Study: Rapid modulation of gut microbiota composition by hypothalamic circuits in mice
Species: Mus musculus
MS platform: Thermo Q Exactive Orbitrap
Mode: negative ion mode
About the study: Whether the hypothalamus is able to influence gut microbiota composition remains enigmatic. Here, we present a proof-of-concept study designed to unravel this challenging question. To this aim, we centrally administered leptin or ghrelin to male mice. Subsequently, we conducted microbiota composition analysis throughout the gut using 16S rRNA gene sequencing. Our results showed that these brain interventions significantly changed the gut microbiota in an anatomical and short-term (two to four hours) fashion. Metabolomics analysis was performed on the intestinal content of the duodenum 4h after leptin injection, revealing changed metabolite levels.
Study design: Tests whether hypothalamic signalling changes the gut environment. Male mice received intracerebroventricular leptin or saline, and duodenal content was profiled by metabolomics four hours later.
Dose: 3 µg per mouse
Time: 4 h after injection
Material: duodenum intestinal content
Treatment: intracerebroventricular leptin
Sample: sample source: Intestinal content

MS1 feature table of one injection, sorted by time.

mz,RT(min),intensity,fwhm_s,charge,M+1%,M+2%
156.0676,14.62,7.5e4,96,-,-,-
139.0526,14.62,6.0e4,64,-,-,-
310.9319,14.62,4.6e4,61,-,-,-
173.0829,14.62,4.0e4,32,-,-,-
78.9579,14.62,3.0e4,22,-,-,-
274.0694,14.67,1.6e5,13,-,-,-
472.2522,14.67,9.9e4,13,-,-,-
357.2261,14.67,6.8e4,19,-,-,-
229.0620,14.67,5.2e4,19,-,-,-
413.1615,14.67,4.8e4,16,-,-,-
440.2627,14.67,4.4e4,25,-,-,-
78.9586,14.67,3.7e4,22,-,-,-
218.0360,14.73,2.2e5,29,-,-,-
220.0329,14.73,8.5e4,25,-,-,-
428.1208,14.73,6.9e4,19,-,-,-
183.0052,14.73,4.0e4,70,-,-,-
426.2722,14.78,1.4e5,13,-,-,-
381.1894,14.78,8.9e4,22,-,-,-
267.1460,14.83,3.5e5,16,-,-,-
296.0517,14.83,2.3e5,29,-,-,-
118.0241,14.83,6.7e4,173,-,-,-
450.2859,14.83,3.5e4,22,-,-,-
243.0622,14.83,3.0e4,29,-,-,-
373.9948,14.83,3.0e4,19,-,-,-
146.9671,14.89,7.5e5,13,-,-,-
253.1307,14.89,4.0e5,13,-,-,-
320.1731,14.89,1.5e5,13,-,-,-
162.0572,14.89,5.3e4,103,-,-,-
327.0947,14.89,4.4e4,32,-,-,-
329.2196,14.94,1.4e5,22,-,-,-
354.1784,14.94,1.3e5,19,-,-,-
90.9888,14.94,7.9e4,45,-,-,-
453.3055,14.94,7.1e4,29,-,-,-
165.0761,14.94,2.5e4,22,-,-,-
348.0139,14.99,6.1e4,26,-,-,-
267.9525,14.99,4.7e4,48,-,-,-
69.0095,14.99,4.1e4,164,-,-,-
239.0776,14.99,3.5e4,54,-,-,-
98.9568,15.05,8.5e5,13,-,-,-
90.9808,15.05,4.1e5,25,-,-,-
280.0260,15.05,3.7e5,19,-,-,-
182.9863,15.05,3.2e5,45,-,-,-
176.9178,15.05,2.2e5,10,-,-,-
98.9654,15.05,1.4e5,13,-,-,-
124.9853,15.05,1.2e5,19,-,-,-
91.0181,15.05,1.1e5,32,-,-,-
229.9376,15.05,7.4e4,48,-,-,-
88.9886,15.05,7.2e4,54,-,-,-
227.0777,15.05,3.1e4,35,-,-,-
130.0406,15.05,3.0e4,22,-,-,-
155.8754,15.05,2.7e4,38,-,-,-
174.9384,15.10,5.4e5,13,-,-,-
132.8691,15.10,4.0e5,74,-,-,-
164.9485,15.10,3.9e5,29,-,-,-
314.8768,15.10,3.2e5,13,-,-,-
134.8664,15.10,2.0e5,77,-,-,-
336.8590,15.10,1.5e5,13,-,-,-
136.8643,15.10,1.1e5,80,-,-,-
218.9058,15.10,9.9e4,16,-,-,-
232.8835,15.10,9.2e4,13,-,-,-
196.8855,15.10,7.5e4,16,-,-,-
293.0183,15.10,5.2e4,13,-,-,-
188.9826,15.10,4.0e4,19,-,-,-
220.9629,15.10,3.9e4,45,-,-,-
118.0061,15.10,3.8e4,170,-,-,-
192.9485,15.10,2.8e4,16,-,-,-
355.2351,15.10,2.8e4,38,-,-,-
232.9317,15.15,1.6e5,51,-,-,-
292.1665,15.15,1.5e5,13,-,-,-
233.9304,15.15,5.2e4,42,-,-,-
238.8916,15.15,5.1e4,22,-,-,-
233.9359,15.15,4.6e4,86,-,-,-
159.9664,15.15,3.2e4,22,-,-,-
181.9386,15.21,2.2e5,32,-,-,-
154.9199,15.21,8.2e4,35,-,-,-
186.9303,15.21,7.5e4,29,-,-,-
191.0205,15.21,4.6e4,90,-,-,-
175.0258,15.26,1.7e5,55,-,-,-
255.0293,15.26,6.5e4,26,-,-,-
387.2250,15.26,4.9e4,22,-,-,-
180.9225,15.26,4.7e4,32,-,-,-
236.0053,15.26,3.6e4,71,-,-,-
248.9218,15.31,2.9e5,22,-,-,-
324.1676,15.31,1.1e5,13,-,-,-
191.8561,15.31,5.8e4,51,-,-,-
82.9466,15.31,3.0e4,19,-,-,-
187.8618,15.37,5.5e5,22,-,-,-
160.8431,15.37,5.2e5,19,-,-,-
162.8402,15.37,4.8e5,48,-,-,-
189.8589,15.37,3.8e5,19,-,-,-
91.0288,15.37,2.0e5,22,-,-,-
164.8371,15.37,1.5e5,48,-,-,-
317.1257,15.37,9.3e4,13,-,-,-
158.8477,15.37,4.3e4,42,-,-,-
780.2584,15.37,3.4e4,13,-,-,-
380.1215,15.42,1.4e5,10,-,-,-
157.9773,15.42,1.2e5,61,-,-,-
92.0107,15.47,8.1e4,42,-,-,-
258.1821,15.53,5.5e5,16,1,13,-
315.2040,15.53,3.6e5,13,-,-,-
359.2304,15.53,1.7e5,13,-,-,-
378.1999,15.53,1.3e5,13,-,-,-
411.2002,15.53,9.2e4,13,-,-,-
503.2653,15.53,7.1e4,13,-,-,-
422.2263,15.53,5.2e4,23,-,-,-
514.2837,15.53,5.1e4,55,-,-,-
94.9726,15.53,4.3e4,32,-,-,-
217.1199,15.53,3.3e4,61,-,-,-
392.2154,15.53,3.1e4,19,-,-,-
115.0162,15.53,2.8e4,64,-,-,-
269.0880,15.53,2.8e4,29,-,-,-
184.0737,15.53,2.5e4,35,-,-,-
91.0273,15.58,4.3e5,42,-,-,-
68.9958,15.58,4.1e5,48,-,-,-
286.1884,15.58,2.9e5,13,-,-,-
90.9803,15.58,2.8e5,13,-,-,-
354.1784,15.58,1.4e5,13,-,-,-
90.9856,15.58,6.3e4,32,-,-,-
174.0418,15.58,5.4e4,58,-,-,-
666.1634,15.58,2.9e4,29,-,-,-
229.0050,15.63,1.2e5,61,-,-,-
192.0675,15.63,5.8e4,19,-,-,-
180.9007,15.63,4.3e4,48,-,-,-
164.9581,15.63,4.2e4,55,-,-,-
82.9467,15.63,4.1e4,29,-,-,-
62.9854,15.63,3.2e4,83,-,-,-
146.9245,15.63,2.9e4,58,-,-,-
129.9770,15.69,3.2e5,55,-,-,-
214.8806,15.69,1.9e5,29,-,-,-
444.1848,15.69,1.1e5,16,-,-,-
203.9373,15.69,7.9e4,154,-,-,-
159.9804,15.69,5.6e4,42,-,-,-
170.8719,15.69,4.5e4,29,-,-,-
451.2702,15.69,4.0e4,35,-,-,-
134.0508,15.69,2.8e4,35,-,-,-
166.0155,15.69,2.6e4,29,-,-,-
381.1896,15.74,1.9e5,35,-,-,-
182.9972,15.74,1.4e5,102,-,-,-
157.0129,15.74,1.3e5,51,-,-,-
130.9585,15.74,6.4e4,61,-,-,-
84.9912,15.74,3.7e4,48,-,-,-
253.1307,15.79,6.5e5,13,-,-,-
337.0285,15.79,3.3e5,13,-,-,-
180.9740,15.79,1.0e5,55,-,-,-
462.2392,15.79,9.4e4,13,-,-,-
372.2258,15.79,8.0e4,13,-,-,-
118.9053,15.79,5.8e4,74,-,-,-
194.9247,15.79,4.4e4,35,-,-,-
90.9805,15.85,3.4e5,13,-,-,-
160.9772,15.85,6.9e4,58,-,-,-
226.9666,15.85,6.7e4,32,-,-,-
248.9606,15.85,5.2e4,51,-,-,-
130.9849,15.85,3.5e4,39,-,-,-
226.9968,15.85,3.0e4,45,-,-,-
158.9797,15.90,5.2e5,58,-,-,-
75.0090,15.90,4.8e5,270,-,-,-
345.2147,15.90,2.3e5,13,-,-,-
102.9578,15.90,7.2e4,48,-,-,-
175.9697,15.90,4.9e4,45,-,-,-
161.8769,15.90,3.6e4,16,-,-,-
118.0062,15.90,3.2e4,26,-,-,-
68.9958,15.96,3.7e5,19,-,-,-
91.0284,15.96,3.5e5,13,-,-,-
235.9540,15.96,2.1e5,35,-,-,-
119.9483,15.96,1.9e5,45,-,-,-
254.0154,15.96,7.7e4,71,-,-,-
208.9351,15.96,7.5e4,39,-,-,-
181.0377,15.96,4.8e4,138,-,-,-
310.9319,15.96,4.0e4,45,-,-,-
121.0056,15.96,3.7e4,93,-,-,-
84.9437,15.96,3.5e4,19,-,-,-
240.9111,15.96,3.1e4,23,-,-,-
258.1821,16.01,8.5e5,13,1,13,-
228.9993,16.01,2.0e5,29,-,-,-
148.0449,16.01,1.8e5,77,-,-,-
144.0314,16.01,1.5e5,16,-,-,-
91.0138,16.01,1.3e5,22,-,-,-
441.2101,16.01,9.3e4,13,-,-,-
125.0257,16.01,7.0e4,154,-,-,-
84.0097,16.01,4.0e4,113,-,-,-
153.0316,16.01,3.7e4,35,-,-,-
108.0435,16.01,3.5e4,22,-,-,-
167.0472,16.01,3.0e4,45,-,-,-
243.0625,16.01,2.6e4,35,-,-,-
257.0715,16.06,4.1e5,13,-,-,-
320.0672,16.06,4.6e4,19,-,-,-
185.0576,16.06,3.7e4,144,-,-,-
297.1130,16.06,2.5e4,26,-,-,-
190.0397,16.11,2.2e5,16,-,-,-
154.0576,16.11,1.0e5,26,-,-,-
137.0368,16.11,7.4e4,42,-,-,-
129.0324,16.11,3.8e4,64,-,-,-
450.2857,16.11,3.5e4,64,-,-,-
309.1316,16.17,8.2e5,13,-,-,-
226.0697,16.17,6.0e5,13,-,-,-
318.1430,16.17,4.2e5,13,-,-,-
239.0402,16.17,3.2e5,22,-,-,-
331.1138,16.17,2.6e5,13,-,-,-
155.0605,16.17,1.8e5,13,-,-,-
162.0712,16.17,1.5e5,16,-,-,-
